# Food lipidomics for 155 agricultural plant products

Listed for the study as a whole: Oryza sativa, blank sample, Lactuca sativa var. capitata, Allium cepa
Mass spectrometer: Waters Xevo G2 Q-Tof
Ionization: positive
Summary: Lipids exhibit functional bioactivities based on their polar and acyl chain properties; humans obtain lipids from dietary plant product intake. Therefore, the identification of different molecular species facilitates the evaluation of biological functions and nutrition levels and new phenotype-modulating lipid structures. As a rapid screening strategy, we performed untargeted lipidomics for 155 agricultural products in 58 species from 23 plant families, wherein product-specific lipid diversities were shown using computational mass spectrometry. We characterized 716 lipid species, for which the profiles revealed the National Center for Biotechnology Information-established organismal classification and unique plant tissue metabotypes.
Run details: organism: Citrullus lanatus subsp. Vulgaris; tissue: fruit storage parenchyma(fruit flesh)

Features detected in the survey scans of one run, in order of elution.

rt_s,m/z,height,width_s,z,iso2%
417,789.619,3.0e2,1,-,-
418,626.498,7.3e2,3,-,-
418,392.287,6.6e2,2,-,-
418,207.163,5.8e2,2,-,-
418,760.579,4.6e2,2,-,-
418,338.337,4.2e2,2,-,-
418,199.173,4.8e2,4,-,-
418,158.158,4.2e2,2,-,-
418,536.436,9.4e2,2,-,-
418,149.021,6.1e2,3,-,-
418,582.475,3.0e2,4,-,-
418,596.489,6.3e2,1,-,-
419,1061.838,5.0e2,3,-,-
419,788.620,3.7e2,2,-,-
419,142.126,3.4e2,2,-,-
419,1060.851,7.6e2,2,-,-
419,237.185,6.3e2,1,-,-
419,444.406,6.2e2,2,-,-
419,128.103,5.2e2,2,-,-
419,450.358,4.6e2,4,-,-
419,137.108,3.6e2,5,-,-
419,125.108,3.9e2,4,-,-
419,786.593,6.1e2,8,-,-
419,788.576,4.9e2,1,-,-
419,301.216,4.8e2,9,-,-
420,848.289,8.2e2,1,-,-
420,581.481,4.7e2,3,-,-
420,427.370,3.8e2,2,-,-
420,761.587,3.3e2,2,-,-
420,427.380,7.3e2,4,-,-
420,552.432,5.0e2,1,-,-
420,1061.821,3.3e2,2,-,-
420,436.334,2.9e2,2,-,-
420,680.686,4.4e2,3,-,-
420,887.742,4.1e2,3,-,-
421,125.111,5.4e2,4,-,-
421,849.277,5.2e2,2,-,-
421,207.160,4.1e2,3,-,-
421,142.128,3.7e2,5,-,-
421,183.148,8.8e2,2,-,-
